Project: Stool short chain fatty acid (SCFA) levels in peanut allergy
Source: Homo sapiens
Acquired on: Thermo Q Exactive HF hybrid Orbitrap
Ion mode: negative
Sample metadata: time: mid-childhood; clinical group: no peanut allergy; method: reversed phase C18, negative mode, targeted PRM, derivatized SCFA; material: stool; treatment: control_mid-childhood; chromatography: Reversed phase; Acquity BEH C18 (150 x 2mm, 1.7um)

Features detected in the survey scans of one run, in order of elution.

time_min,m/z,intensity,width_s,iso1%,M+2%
10.40,335.053,8.7e3,4,-,-
10.40,227.011,8.6e3,4,-,-
10.40,356.831,7.6e3,7,-,-
10.40,449.043,7.4e3,4,-,-
10.40,242.989,7.4e3,5,-,-
10.40,281.042,7.2e3,2,-,-
10.40,258.916,8.9e3,4,-,-
10.40,285.037,8.7e3,2,-,-
10.40,425.006,8.6e3,9,-,-
10.40,375.878,7.5e3,4,-,-
10.41,245.001,1.7e4,8,-,-
10.41,396.994,8.6e3,2,-,-
10.41,248.582,1.0e4,3,-,-
10.41,219.950,8.9e3,3,-,-
10.41,317.830,7.8e3,2,-,-
10.42,293.003,1.2e4,5,-,-
10.42,289.008,7.9e3,3,-,-
10.42,174.914,7.9e3,1,-,-
10.42,159.981,7.4e3,6,-,-
10.42,193.932,1.0e4,28,-,-
10.42,189.920,9.7e3,5,-,-
10.42,208.984,7.0e3,2,-,-
10.43,286.976,1.8e4,23,-,-
10.43,234.934,7.9e3,3,-,-
10.43,196.946,6.8e3,4,-,-
10.43,333.038,1.0e4,17,-,-
10.43,484.220,1.0e4,2,-,-
10.43,271.037,7.8e3,8,-,-
10.43,409.051,7.3e3,2,-,-
10.43,322.977,1.3e4,6,-,-
10.43,250.887,9.6e3,22,-,-
10.43,230.988,7.6e3,9,-,-
10.44,334.121,2.0e4,3,-,-
10.44,352.988,9.6e3,13,-,-
10.44,312.836,6.7e3,3,-,-
10.44,241.892,6.6e3,1,-,-
10.44,365.044,8.9e3,4,-,-
10.44,331.038,8.8e3,12,-,-
10.44,459.027,8.5e3,9,-,-
10.44,291.027,8.1e3,3,-,-
10.44,261.016,7.8e3,3,-,-
10.45,312.973,8.0e3,3,-,-
10.45,187.038,7.8e3,2,-,-
10.45,235.861,1.9e4,7,-,-
10.45,229.874,1.0e4,13,-,-
10.45,262.992,1.0e4,4,-,-
10.46,251.015,8.6e3,10,-,-
10.46,405.000,8.6e3,6,-,-
10.46,407.035,8.4e3,3,-,-
10.46,443.866,7.8e3,7,-,-
10.46,367.060,7.5e3,3,-,-
10.46,204.989,7.3e3,2,-,-
10.46,185.002,7.0e3,2,-,-
10.46,329.043,9.1e3,6,-,-
10.46,406.020,8.2e3,10,-,-
10.46,196.984,8.0e3,3,-,-
10.46,190.888,6.3e3,3,-,-
10.47,153.868,8.8e3,23,-,-
10.47,330.899,8.1e3,4,-,-
10.47,471.009,8.0e3,5,-,-
10.48,185.027,8.6e3,10,-,-
10.48,264.934,7.1e3,4,-,-
10.48,234.158,6.9e3,1,-,-
10.48,251.031,8.6e3,4,-,-
10.48,269.002,8.0e3,4,-,-
10.48,242.989,7.6e3,3,-,-
10.49,329.023,8.7e3,1,-,-
10.49,342.983,8.5e3,6,-,-
10.49,236.995,6.4e3,4,-,-
10.49,365.044,8.4e3,2,-,-
10.49,345.038,8.1e3,5,-,-
10.49,169.007,8.0e3,1,-,-
10.49,224.995,7.6e3,2,-,-
10.49,449.043,7.5e3,2,-,-
10.49,285.037,8.9e3,2,-,-
10.49,163.940,8.3e3,3,-,-
10.49,174.914,7.8e3,4,-,-
10.49,289.008,7.5e3,5,-,-
10.50,211.018,1.0e4,4,-,-
10.50,232.935,8.9e3,11,-,-
10.50,234.912,7.9e3,3,-,-
10.50,319.023,9.7e3,7,-,-
10.50,248.582,9.6e3,12,-,-
10.50,212.998,8.2e3,6,-,-
10.50,396.994,7.7e3,3,-,-
10.51,221.118,1.2e4,3,-,-
10.51,193.926,7.4e3,3,-,-
10.51,289.106,1.1e4,3,-,-
10.51,262.851,9.8e3,21,-,-
10.52,343.867,9.4e3,5,-,-
10.52,258.916,8.0e3,2,-,-
10.52,415.057,9.8e3,18,-,-
10.53,392.005,9.8e3,8,-,-
10.53,237.015,8.3e3,7,-,-
10.53,236.979,7.0e3,3,-,-
10.53,267.909,6.3e3,3,-,-
10.53,299.012,7.1e3,3,-,-
10.53,413.041,6.7e3,2,-,-
10.53,154.995,6.4e3,2,-,-
10.53,235.861,1.9e4,3,-,-
10.53,174.997,1.0e4,12,-,-
10.54,230.909,9.8e3,3,-,-
10.54,174.914,7.8e3,1,-,-
10.54,402.985,7.2e3,4,-,-
10.55,237.925,7.7e3,9,-,-
10.55,485.025,7.4e3,3,-,-
10.55,313.032,6.6e3,2,-,-
10.55,261.016,9.0e3,2,-,-
10.55,291.027,8.5e3,7,-,-
10.56,220.984,2.3e4,6,-,-
10.56,327.008,1.3e4,14,-,-
10.56,247.020,9.5e3,8,-,-
10.56,367.060,9.5e3,3,-,-
10.56,242.989,8.6e3,2,-,-
10.57,392.999,1.0e4,6,-,-
10.57,344.007,8.6e3,7,-,-
10.57,317.830,8.0e3,6,-,-
10.57,187.941,7.2e3,2,-,-
10.57,306.982,7.1e3,5,-,-
10.57,219.845,8.5e3,4,-,-
10.57,251.031,7.4e3,4,-,-
10.57,344.995,1.8e4,27,-,-
10.57,311.834,1.1e4,63,-,-
10.57,251.015,8.7e3,9,-,-
10.57,381.035,7.6e3,3,-,-
10.57,164.046,7.0e3,4,-,-
10.58,372.176,2.2e4,4,-,-
10.58,174.998,1.2e4,3,-,-
10.58,291.200,8.8e3,17,-,-
10.58,393.056,7.7e3,4,-,-
10.58,290.197,2.1e4,7,-,-
10.58,235.861,1.9e4,3,-,-
10.58,362.970,1.2e4,4,-,-
10.58,265.951,9.5e3,16,-,-
10.58,409.051,9.1e3,4,-,-
10.58,304.914,8.2e3,3,-,-
10.58,174.914,7.7e3,1,-,-
10.58,449.043,7.6e3,7,-,-
10.58,365.044,7.1e3,3,-,-
10.59,195.004,1.2e4,16,-,-
10.59,270.089,1.2e4,2,-,-
10.59,471.009,9.3e3,3,-,-
10.59,219.950,7.0e3,2,-,-
10.59,305.118,2.0e4,2,-,-
10.59,248.979,1.0e4,5,-,-
10.59,330.899,7.9e3,3,-,-
10.59,286.992,7.9e3,2,-,-
10.59,499.004,7.9e3,5,-,-
10.59,219.045,7.8e3,2,-,-
10.59,281.042,7.1e3,2,-,-
10.59,375.029,7.0e3,3,-,-
10.60,315.064,9.7e3,24,-,-
10.60,216.993,9.0e3,9,-,-
10.60,458.989,8.4e3,6,-,-
10.60,442.894,1.0e4,41,-,-
10.60,264.934,9.0e3,6,-,-
10.60,301.028,8.2e3,5,-,-
10.61,178.993,2.2e4,8,-,-
10.61,360.993,9.5e3,13,-,-
10.61,258.981,1.5e4,15,-,-
10.61,189.920,1.1e4,18,-,-
10.61,379.004,8.3e3,6,-,-
10.61,185.002,8.1e3,2,-,-
10.61,459.011,7.7e3,2,-,-
10.62,359.034,8.1e3,2,-,-
10.62,322.977,7.7e3,4,-,-
10.62,443.866,7.2e3,2,-,-
10.62,248.996,6.7e3,2,-,-
10.62,229.874,9.7e3,4,-,-
10.62,379.019,8.4e3,6,-,-
10.63,284.104,1.5e4,3,-,-
10.63,236.999,9.9e3,30,-,-
10.63,425.006,9.6e3,2,-,-
10.63,174.998,1.3e4,4,-,-
10.63,313.032,7.2e3,2,-,-
10.64,212.996,1.0e4,8,-,-
10.64,198.922,9.3e3,15,-,-
10.64,281.005,1.1e4,6,-,-
10.64,279.955,9.8e3,13,-,-
10.64,393.000,9.5e3,12,-,-
10.64,174.914,7.7e3,2,-,-
10.64,463.039,7.0e3,2,-,-
10.65,424.011,1.1e4,15,-,-
10.65,234.158,8.3e3,4,-,-
10.65,414.150,1.7e4,5,-,-
10.65,366.984,7.4e3,4,-,-
10.65,203.844,6.4e3,3,-,-
10.66,261.189,2.3e4,3,-,-
10.66,457.032,9.6e3,16,-,-
10.66,409.051,8.9e3,4,-,-
10.66,299.017,7.7e3,2,-,-
10.66,443.865,7.5e3,5,-,-
10.66,396.994,7.2e3,3,-,-
10.67,306.982,9.0e3,3,-,-
10.67,393.056,8.4e3,3,-,-
10.67,333.038,8.1e3,5,-,-
10.67,330.899,7.7e3,2,-,-
10.67,381.035,7.7e3,2,-,-
10.68,319.080,1.0e4,4,-,-
10.68,443.052,9.5e3,3,-,-
